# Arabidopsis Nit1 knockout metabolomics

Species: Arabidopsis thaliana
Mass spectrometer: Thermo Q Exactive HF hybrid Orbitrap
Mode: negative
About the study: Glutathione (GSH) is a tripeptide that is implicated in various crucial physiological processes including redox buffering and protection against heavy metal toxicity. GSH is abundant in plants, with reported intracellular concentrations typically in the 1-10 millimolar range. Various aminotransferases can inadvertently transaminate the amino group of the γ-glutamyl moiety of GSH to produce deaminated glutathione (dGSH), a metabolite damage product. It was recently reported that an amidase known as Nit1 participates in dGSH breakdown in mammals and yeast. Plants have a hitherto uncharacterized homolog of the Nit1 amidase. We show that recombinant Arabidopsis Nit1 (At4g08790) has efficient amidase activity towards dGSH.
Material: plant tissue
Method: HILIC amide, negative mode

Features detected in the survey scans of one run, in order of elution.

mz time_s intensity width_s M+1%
101.023 255 3.0e6 3 4
115.002 255 2.4e6 11 -
73.028 255 2.0e6 9 -
309.047 255 1.9e6 10 -
124.987 255 1.9e6 3 -
132.867 255 1.7e6 7 -
112.011 255 1.6e6 10 -
172.999 255 1.3e6 8 -
223.046 255 1.2e6 6 -
63.503 255 1.0e6 10 -
134.864 255 9.1e5 24 -
67.018 255 6.5e5 6 -
88.987 255 6.3e5 7 -
142.991 255 5.8e5 6 -
63.505 255 5.7e5 10 -
390.037 255 4.7e5 5 -
299.114 255 4.6e5 4 -
297.098 255 4.4e5 3 -
347.006 255 3.9e5 5 -
228.980 255 3.8e5 5 -
172.994 255 3.7e5 2 -
141.018 255 3.4e5 3 -
346.911 255 3.4e5 7 -
340.097 255 3.2e5 8 -
353.109 255 3.1e5 4 -
227.939 255 2.8e5 5 -
245.007 255 4.0e5 5 -
230.997 256 8.0e5 7 -
86.032 256 7.2e5 6 -
221.019 256 4.7e5 4 -
130.997 256 4.7e5 4 -
174.015 256 4.6e5 3 -
373.022 256 3.7e5 4 -
172.385 256 3.4e5 3 -
154.998 256 3.3e5 3 -
303.036 256 3.3e5 4 -
166.995 256 3.3e5 8 -
173.636 256 3.2e5 3 -
305.115 256 3.0e5 3 -
215.019 256 3.0e5 6 -
209.989 256 2.5e5 4 -
175.822 256 2.4e5 6 -
87.007 256 3.0e6 4 -
101.023 256 2.7e6 8 -
100.011 256 2.3e6 9 -
391.033 256 1.6e6 5 -
275.041 256 1.5e6 7 -
353.052 256 9.9e5 5 -
226.936 256 9.0e5 8 -
86.756 256 8.9e5 7 -
183.999 256 7.2e5 5 -
254.031 256 6.4e5 8 -
409.099 256 6.2e5 5 -
361.151 256 6.2e5 2 -
99.010 256 6.0e5 3 -
516.151 256 5.4e5 4 -
325.078 256 4.9e5 10 -
86.758 256 4.7e5 7 -
98.990 256 4.4e5 5 -
182.969 256 4.2e5 5 -
217.071 256 3.8e5 4 -
170.993 256 3.7e5 4 -
255.013 256 3.5e5 9 -
385.151 256 3.4e5 3 -
229.057 256 2.2e5 9 -
83.013 257 3.7e6 2 -
80.915 257 2.1e6 2 -
78.917 257 1.6e6 1 -
287.005 257 1.6e6 7 -
114.018 257 1.2e6 12 -
228.051 257 4.7e5 3 -
61.996 257 4.4e5 2 -
99.025 257 3.9e5 4 -
96.992 257 2.9e5 2 -
256.020 257 2.2e6 9 -
400.945 257 7.8e5 4 -
101.012 257 4.9e5 3 -
320.062 257 4.8e5 4 -
68.997 257 4.5e5 7 -
185.008 257 3.7e5 6 -
91.259 257 3.3e5 6 -
837.484 258 5.2e5 3 -
131.022 258 5.2e5 5 -
339.093 258 1.3e6 18 -
178.815 258 9.8e5 4 -
238.028 258 7.0e5 11 -
143.004 258 6.5e5 4 -
172.997 258 5.7e5 7 -
399.093 258 4.7e5 5 -
346.905 258 3.5e5 5 -
290.945 258 3.0e5 3 -
193.023 258 2.9e5 3 -
120.995 258 2.8e5 4 -
135.029 258 2.5e5 8 -
91.002 258 1.8e6 7 -
220.018 258 1.7e6 7 -
259.119 258 7.6e5 4 -
206.789 258 5.1e5 6 -
254.089 258 3.9e5 9 -
273.027 259 6.3e5 5 -
163.024 259 6.1e5 20 -
252.936 259 5.4e5 4 -
67.736 259 1.4e6 5 -
272.927 259 8.6e5 4 -
272.862 259 5.2e5 4 -
143.030 259 4.3e5 4 -
290.955 260 2.1e6 5 -
288.957 260 1.9e6 6 -
87.007 260 1.8e6 3 -
222.765 260 1.7e6 5 -
296.687 260 1.5e6 3 -
815.500 260 1.4e6 3 38
68.236 260 1.4e6 5 -
294.689 260 1.4e6 3 -
375.605 260 1.3e6 3 -
224.763 260 1.3e6 5 -
373.607 260 1.0e6 3 -
487.706 260 8.5e5 4 -
405.782 260 8.3e5 3 -
67.737 260 7.3e5 5 -
68.237 260 7.3e5 5 -
272.931 260 7.2e5 3 -
485.708 260 7.0e5 3 -
250.739 260 6.5e5 4 -
292.691 260 6.1e5 3 -
254.933 260 5.4e5 5 -
252.737 260 5.0e5 4 -
143.034 260 4.6e5 5 -
298.684 260 3.6e5 4 -
403.784 260 3.4e5 2 -
443.756 260 3.4e5 2 -
397.808 260 3.3e5 4 -
441.758 260 3.3e5 3 -
407.779 260 2.9e5 3 -
204.791 260 3.3e5 5 -
248.741 260 3.1e5 3 -
233.808 260 3.0e5 3 -
387.130 260 3.0e5 6 -
272.858 261 3.2e5 6 -
489.704 261 2.4e5 2 -
231.810 261 2.4e5 4 -
179.034 261 4.4e5 4 -
371.063 261 2.5e5 4 -
226.761 261 2.3e5 5 -
377.603 261 7.1e5 3 -
135.044 262 2.5e6 3 10
220.767 262 6.0e5 6 -
279.947 262 2.4e5 3 -
295.103 263 2.4e5 5 -
100.003 264 3.6e6 5 -
345.119 264 8.9e5 5 17
176.817 264 5.6e5 11 -
180.812 264 4.2e5 4 -
119.049 264 3.9e5 4 -
399.057 264 3.8e5 6 -
91.002 264 1.8e6 8 -
72.992 265 2.6e6 8 -
134.046 265 1.1e6 3 -
521.203 265 6.0e5 5 34
353.037 265 3.4e5 11 -
227.007 265 3.4e5 14 -
584.199 265 2.8e5 3 -
567.209 265 2.2e5 4 -
87.007 266 1.3e6 2 -
132.867 266 9.7e5 4 -
85.028 267 2.9e6 10 -
134.046 268 1.4e6 5 6
83.013 268 1.1e6 3 -
71.013 269 2.3e6 4 -
91.002 269 1.8e6 4 -
114.018 269 6.3e5 7 -
296.034 269 4.6e5 31 -
132.867 269 1.2e6 3 -
245.007 269 7.5e5 12 4
146.965 269 6.6e5 10 -
119.946 269 2.6e5 8 -
149.045 269 2.3e5 10 -
100.003 270 2.9e6 7 4
89.023 270 1.5e6 8 -
100.932 270 7.3e5 4 -
272.026 270 4.0e5 14 -
161.008 270 3.9e5 13 -
164.835 270 2.4e5 15 -
226.932 270 2.3e5 4 -
160.061 270 9.2e5 4 9
142.050 270 8.1e5 3 -
195.033 270 4.6e5 16 -
220.061 270 3.1e5 10 -
186.113 270 2.9e5 17 -
128.958 270 2.6e5 14 -
83.013 271 9.9e5 3 -
162.939 271 3.7e5 8 -
190.928 272 3.6e5 16 -
83.013 273 6.5e5 2 -
74.990 273 2.4e5 15 -
382.115 273 2.4e5 7 -
200.020 273 2.2e5 15 -
100.003 274 2.7e6 4 -
134.864 274 8.3e5 18 -
160.841 274 7.9e5 19 -
136.862 274 3.9e5 19 -
146.938 274 3.0e5 16 -
311.135 274 7.6e5 8 -
112.987 274 2.6e6 2 -
162.838 274 7.6e5 19 -
581.188 274 2.3e5 4 25
91.002 275 2.0e6 9 -
195.810 275 7.2e5 7 -
253.035 275 3.5e5 6 -
197.807 276 8.5e5 7 -
323.098 276 5.2e5 6 -
137.023 276 3.7e5 6 -
187.860 276 9.3e5 18 -
214.880 276 5.5e5 14 -
213.078 276 3.7e5 20 -
167.055 277 9.1e5 4 -
189.857 277 5.7e5 16 -
145.013 277 1.7e6 6 -
211.028 277 1.1e6 4 7
132.867 277 1.0e6 7 -
133.050 277 5.9e5 23 -
351.862 277 5.0e5 15 -
353.859 277 4.9e5 12 -
199.805 277 4.9e5 6 -
177.040 277 2.3e5 6 -
114.018 278 6.5e5 14 -
322.093 278 4.2e5 7 -
317.882 278 2.7e5 8 -
200.002 278 1.1e6 3 9
115.002 278 8.0e5 2 -
239.077 278 6.6e5 5 -
226.986 278 4.2e5 3 -
301.093 278 3.3e5 4 -
253.944 278 2.9e5 7 -
359.099 278 2.8e5 4 -
61.978 278 2.5e5 10 -
238.029 280 4.5e5 6 19
124.987 280 1.1e6 6 -
192.022 280 7.5e5 10 -
480.101 280 4.6e5 3 -
400.945 280 3.9e5 6 -
288.987 280 3.9e5 3 -
254.092 280 2.9e5 5 -
185.008 280 2.4e5 4 -
331.948 280 2.3e5 4 -
263.056 280 2.1e5 4 -
383.047 280 3.8e6 5 12
83.013 280 3.3e6 5 -
147.029 280 2.1e6 6 -
96.959 280 1.6e6 3 -
115.002 280 1.4e6 13 -
256.020 280 1.4e6 16 8
391.033 280 9.5e5 5 11
275.041 280 8.8e5 4 -
127.003 280 5.8e5 7 -
86.756 280 4.8e5 4 -
254.031 280 3.7e5 16 -
67.018 280 3.7e5 7 -
182.969 280 3.6e5 5 -
170.993 280 3.1e5 4 -
166.995 280 2.9e5 3 -
86.758 280 2.8e5 4 -
447.959 280 2.7e5 3 -
240.996 280 2.5e5 4 -
311.169 280 2.4e5 5 -
135.029 280 2.2e5 3 -
101.023 281 2.0e6 4 -
73.028 281 1.0e6 9 -
287.005 281 8.9e5 4 -
119.027 281 7.9e5 4 -
119.030 281 4.3e5 3 -
88.987 281 3.9e5 9 -
390.037 281 3.8e5 4 -
226.936 281 3.7e5 7 -
325.185 281 3.1e5 3 -
517.212 281 3.0e5 4 -
94.029 281 2.2e5 5 -
255.013 281 2.1e5 16 -
116.927 281 7.3e5 13 -
315.885 281 4.3e5 22 -
68.997 281 3.6e5 6 -
254.088 281 3.2e5 6 -
503.196 281 2.9e5 4 -
317.882 281 2.6e5 6 -
87.007 282 1.6e6 3 -
100.932 282 8.6e5 39 -
155.034 282 6.0e5 5 -
86.032 282 4.0e5 5 -
330.047 282 2.8e5 5 -
130.050 282 1.8e6 3 -
143.001 282 6.6e5 5 16
74.990 282 6.0e5 2 -
115.069 282 1.2e6 2 -
227.056 282 3.7e5 12 -
330.083 282 3.6e5 5 -
143.005 282 2.8e5 6 -
87.007 283 1.2e6 6 -
322.078 283 8.7e5 7 -
88.039 283 3.7e5 6 -
130.050 283 1.9e6 4 7
198.007 283 1.2e6 5 -
521.203 283 5.5e5 3 -
304.068 283 4.9e5 6 -
227.006 283 4.5e5 12 -
253.939 284 2.5e5 6 -
119.034 284 6.2e5 2 -
301.093 284 2.7e5 4 -
319.898 285 2.4e5 3 -
560.071 285 2.2e5 8 -
101.023 285 1.8e6 9 -
347.099 285 4.4e5 10 -
133.013 285 3.6e5 11 -
220.061 285 3.5e5 7 -
399.093 286 3.2e6 3 20
100.003 286 2.2e6 4 -
222.077 286 3.3e5 6 -
165.040 286 2.8e5 5 -
414.104 286 2.7e5 4 -
381.083 286 2.1e5 5 -
208.985 286 1.8e6 14 -
119.034 286 1.3e6 4 -
231.010 286 1.2e6 4 7
210.983 286 6.0e5 14 -
486.141 286 3.2e5 3 -
258.029 286 1.1e6 4 6
61.978 286 3.1e5 12 -
289.068 287 6.8e5 5 -
254.003 287 3.2e5 9 -
145.013 287 2.9e6 13 -
243.062 287 1.8e6 5 10
245.007 287 7.2e5 6 -
306.058 287 5.7e5 5 -
279.039 287 5.5e5 4 -
230.997 287 5.0e5 12 -
197.056 287 4.5e5 4 -
254.088 287 3.2e5 5 -
292.932 287 3.0e5 5 -
134.046 287 2.4e5 5 -
63.991 287 2.1e5 15 -
312.095 288 1.0e6 5 14
272.026 288 3.9e5 8 -
253.939 288 2.5e5 4 -
100.003 289 2.7e6 9 -
72.992 289 1.7e6 12 -
379.125 289 1.2e6 8 20
87.007 289 1.1e6 3 -
132.867 289 9.8e5 4 -
146.965 289 4.8e5 5 -
370.187 289 4.6e5 7 -
587.154 289 2.8e5 5 -
247.004 289 2.8e5 5 -
294.929 289 2.4e5 3 -
156.996 289 2.1e5 6 -
175.006 289 2.3e5 7 -
128.958 290 2.4e5 20 -
147.029 290 6.5e5 12 -
74.990 290 2.6e6 5 -
91.002 290 2.0e6 3 -
72.992 291 1.3e6 3 -
83.013 291 1.1e6 5 -
614.174 291 6.0e5 5 29
197.807 291 3.4e5 2 -
195.810 291 2.5e5 5 -
351.862 291 2.3e5 3 -
551.178 291 2.5e6 5 31
190.050 291 1.6e6 5 13
121.028 291 1.0e6 2 -
87.007 291 9.8e5 5 -
385.151 291 7.6e5 5 24
134.864 291 7.5e5 7 -
194.103 291 7.0e5 7 7
114.018 291 5.0e5 10 -
129.038 291 4.5e5 30 -
389.124 291 3.4e5 5 11
136.862 291 3.1e5 5 -
61.979 293 2.6e5 10 -
640.153 294 1.9e6 5 28
161.968 294 1.2e6 2 -
72.992 294 1.1e6 4 -
623.163 294 5.2e5 5 -
311.135 294 5.1e5 6 15
613.134 294 4.1e5 5 36
71.013 294 2.1e6 4 -
751.174 294 2.8e5 5 32
64.129 294 2.2e5 5 -
71.013 295 2.5e6 2 -
416.106 295 2.0e6 4 16
429.068 295 1.1e6 5 22
387.076 295 4.5e5 3 21
456.224 295 4.0e5 3 22
767.170 295 3.6e5 3 38
161.968 296 3.3e6 2 -
139.050 296 5.3e5 6 -
352.104 296 5.1e5 5 -
239.077 297 4.8e5 5 -
74.990 297 5.2e5 10 -
96.959 297 3.7e5 3 -
379.016 298 3.3e6 4 14
486.141 298 2.5e6 4 27
71.013 298 2.5e6 3 -
